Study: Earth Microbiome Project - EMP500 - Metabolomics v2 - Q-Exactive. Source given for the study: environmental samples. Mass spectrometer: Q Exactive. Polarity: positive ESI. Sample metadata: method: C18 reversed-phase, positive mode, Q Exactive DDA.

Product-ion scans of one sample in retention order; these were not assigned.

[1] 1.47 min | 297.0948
297.0946, 100.0 / 237.0030, 14.9 / 279.0128, 7.5 / 184.0246, 7.4 / 279.1249, 6.7 / 129.8678, 5.9 / 163.0754, 5.5 / 86.0965, 5.4 / 109.0648, 5.2 / 75.9899, 4.6 / 58.9318, 4.6 / 57.0701, 4.1 / 65.0356, 4.0 / 55.0183, 3.9

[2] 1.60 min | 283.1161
283.1153, 100.0 / 265.1192, 13.5 / 176.0707, 10.7 / 265.0736, 10.7 / 239.1254, 10.2 / 247.1337, 7.7 / 89.0601, 7.7 / 91.0543, 7.7 / 148.0389, 7.6 / 151.0738, 7.6 / 67.0547, 6.6 / 269.9047, 6.6 / 95.0853, 6.5 / 105.0551, 6.5 / 95.0490, 6.2 / 61.0621, 5.0

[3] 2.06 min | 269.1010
269.0997, 100.0 / 123.0802, 13.0 / 156.0766, 12.7 / 251.0890, 12.6 / 163.0753, 11.0 / 125.0599, 10.7 / 205.0856, 10.6 / 137.0962, 9.4 / 109.0652, 9.2 / 223.0961, 9.0 / 191.1065, 8.5 / 177.0908, 8.4 / 135.0803, 8.3 / 209.0816, 8.1 / 99.0443, 8.0 / 251.0189, 7.2 / 139.0756, 7.2 / 121.1013, 7.1

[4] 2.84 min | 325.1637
325.1620, 100.0 / 307.1524, 5.2 / 210.0658, 4.5 / 107.0855, 4.0 / 135.0802, 3.5 / 109.0649, 3.2 / 97.0650, 3.0 / 81.0701, 2.9 / 93.0699, 2.8 / 261.1483, 2.7 / 111.0806, 2.7 / 125.0594, 2.7 / 95.0491, 2.7 / 139.0749, 2.5 / 275.1035, 2.4 / 145.1005, 2.4 / 123.0804, 2.3 / 307.1160, 2.3

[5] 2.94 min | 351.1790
351.1786, 100.0 / 109.0649, 15.0 / 99.0439, 14.5 / 86.0964, 11.8 / 149.0965, 11.8 / 125.0961, 11.6 / 135.0807, 11.1 / 123.0805, 10.3 / 165.0908, 10.1 / 69.0338, 10.1 / 95.0856, 9.6 / 107.0856, 9.3 / 139.0753, 9.3 / 153.0911, 9.2 / 93.0700, 8.5 / 157.1337, 8.5 / 109.1012, 8.4 / 95.0493, 8.3

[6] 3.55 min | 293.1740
293.1728, 100.0 / 275.1641, 13.0 / 119.0855, 11.1 / 275.1273, 9.2 / 107.0855, 8.8 / 159.1166, 8.5 / 125.0596, 8.4 / 95.0857, 8.4 / 187.1120, 8.4 / 81.0700, 8.3 / 205.1219, 7.5 / 145.1010, 7.4 / 149.0960, 7.3 / 233.1176, 7.3 / 257.1537, 7.2 / 135.0805, 7.1 / 109.0650, 6.5 / 123.0808, 6.5

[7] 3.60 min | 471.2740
161.1326, 100.0 / 119.0856, 98.2 / 159.1170, 91.1 / 173.1325, 76.3 / 147.1169, 75.8 / 107.0855, 74.4 / 185.1321, 73.1 / 145.1010, 72.5 / 86.0966, 68.0 / 121.1012, 63.1 / 95.0857, 59.8 / 109.1013, 58.5 / 133.1011, 54.8 / 157.1012, 54.3 / 81.0701, 53.4 / 105.0699, 52.6 / 187.1483, 52.2 / 453.3088, 47.8

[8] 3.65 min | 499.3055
107.0855, 100.0 / 95.0853, 82.2 / 173.1334, 76.3 / 133.1012, 72.3 / 145.1014, 69.7 / 121.1013, 69.4 / 109.1013, 67.8 / 161.1325, 64.3 / 105.0699, 64.2 / 147.1170, 61.9 / 119.0856, 61.5 / 159.1168, 61.5 / 185.1326, 60.0 / 171.1161, 59.6 / 135.0802, 58.6 / 157.1013, 57.0 / 481.2986, 55.6 / 123.0806, 53.7

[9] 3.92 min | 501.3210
119.0857, 100.0 / 175.1483, 97.9 / 159.1167, 97.2 / 145.1012, 97.0 / 483.3190, 95.5 / 187.1480, 92.8 / 133.1013, 92.5 / 173.1325, 87.3 / 95.0855, 83.4 / 107.0856, 83.3 / 147.1170, 83.2 / 121.1013, 66.7 / 109.1011, 66.0 / 501.3182, 63.7 / 171.1170, 61.1 / 81.0701, 59.4 / 185.1327, 59.4 / 105.0700, 58.7

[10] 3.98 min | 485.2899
133.1012, 100.0 / 121.1012, 86.7 / 107.0856, 85.5 / 147.1168, 83.9 / 159.1168, 78.3 / 145.1012, 75.2 / 119.0856, 75.2 / 173.1324, 74.4 / 185.1322, 73.7 / 95.0855, 71.9 / 175.1483, 66.5 / 161.1325, 61.6 / 187.1482, 56.9 / 135.1167, 56.2 / 485.2867, 55.4 / 467.3138, 55.1 / 171.1169, 51.8 / 109.1012, 51.7

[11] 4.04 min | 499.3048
499.3116, 100.0 / 107.0854, 48.6 / 173.1321, 44.6 / 119.0856, 44.5 / 159.1168, 42.1 / 95.0856, 41.1 / 121.1013, 38.3 / 171.1169, 37.6 / 145.1012, 36.6 / 481.3053, 35.0 / 135.0803, 32.4 / 185.1325, 32.3 / 133.1011, 31.6 / 81.0700, 31.4 / 109.1013, 30.7 / 93.0700, 30.3 / 105.0699, 28.8 / 231.1389, 27.0

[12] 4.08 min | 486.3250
486.3308, 100.0 / 468.3216, 27.8 / 107.0859, 25.6 / 159.1169, 22.8 / 119.0854, 22.1 / 109.1011, 21.9 / 121.1012, 21.4 / 95.0856, 21.1 / 185.1323, 21.0 / 81.0701, 19.2 / 173.1328, 18.8 / 133.1014, 18.0 / 147.1170, 17.7 / 121.0647, 17.7 / 145.1013, 16.4 / 123.0804, 15.4 / 93.0699, 15.2 / 171.1169, 13.5

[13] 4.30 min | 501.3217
501.3176, 100.0 / 159.1170, 49.6 / 107.0856, 48.4 / 173.1326, 47.3 / 483.3187, 46.9 / 119.0855, 46.4 / 121.1012, 41.3 / 95.0856, 41.2 / 133.1013, 41.0 / 145.1012, 36.9 / 147.1168, 32.7 / 465.3074, 29.7 / 175.1480, 29.5 / 109.1014, 29.3 / 161.1326, 29.0 / 81.0699, 29.0 / 135.0804, 27.3 / 171.1168, 27.1

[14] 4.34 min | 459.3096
95.0857, 100.0 / 109.1012, 85.0 / 459.3121, 83.4 / 119.0855, 70.6 / 121.1012, 65.1 / 107.0855, 61.7 / 81.0701, 59.2 / 147.1167, 58.6 / 93.0699, 57.7 / 133.1013, 56.2 / 159.1168, 52.3 / 173.1325, 51.2 / 135.0805, 50.2 / 423.2929, 49.5 / 145.1010, 49.2 / 405.2812, 48.2 / 441.3041, 48.0 / 123.1167, 44.9

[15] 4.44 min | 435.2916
435.2852, 100.0 / 95.0856, 39.0 / 121.1012, 36.7 / 119.0856, 34.9 / 159.1169, 34.8 / 417.2802, 34.7 / 133.1012, 30.2 / 107.0856, 29.7 / 145.1013, 28.8 / 201.1273, 28.1 / 109.1012, 28.1 / 173.1323, 27.8 / 135.0805, 24.2 / 81.0702, 24.1 / 93.0699, 24.0 / 171.1167, 23.9 / 147.1169, 22.6 / 161.1324, 21.2

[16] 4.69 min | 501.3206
501.3181, 100.0 / 107.0856, 82.8 / 121.1012, 80.7 / 109.1012, 77.0 / 95.0856, 73.2 / 483.3173, 69.5 / 173.1326, 69.5 / 119.0856, 69.4 / 159.1170, 62.8 / 133.1011, 56.8 / 145.1010, 55.7 / 171.1168, 55.0 / 81.0701, 54.4 / 147.1169, 48.8 / 93.0701, 47.6 / 161.1324, 47.4 / 175.1484, 46.0 / 149.1327, 43.8

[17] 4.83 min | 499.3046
499.3099, 100.0 / 159.1169, 37.6 / 95.0856, 36.9 / 119.0856, 32.8 / 133.1013, 32.3 / 107.0856, 32.1 / 481.2993, 30.4 / 173.1325, 30.2 / 121.1012, 29.8 / 109.1011, 26.5 / 135.0806, 25.5 / 145.1010, 22.9 / 93.0698, 21.4 / 149.0960, 21.0 / 187.1120, 20.9 / 161.0959, 20.0 / 81.0701, 19.9 / 201.1271, 19.6

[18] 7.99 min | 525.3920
484.3476, 100.0 / 95.0856, 73.2 / 107.0859, 58.0 / 109.1015, 56.6 / 121.1015, 55.6 / 175.1470, 39.1 / 227.2348, 37.0 / 135.1168, 36.6 / 81.0702, 35.0 / 93.0700, 33.4 / 183.1160, 33.4 / 67.0546, 33.1 / 226.0743, 30.3 / 204.0409, 29.3

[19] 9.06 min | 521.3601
521.3631, 100.0 / 480.3513, 13.2 / 234.8618, 7.2 / 461.3387, 7.2 / 212.1553, 6.5 / 125.8746, 6.5 / 284.7541, 6.3 / 57.0703, 6.2 / 154.8581, 5.7 / 140.8229, 5.7 / 141.1872, 5.7 / 72.0100, 5.3

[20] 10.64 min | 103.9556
62.9295, 100.0 / 60.0813, 2.5 / 80.9396, 1.6

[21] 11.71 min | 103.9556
62.9295, 100.0 / 60.0813, 7.8 / 103.9557, 1.7 / 80.9400, 1.1
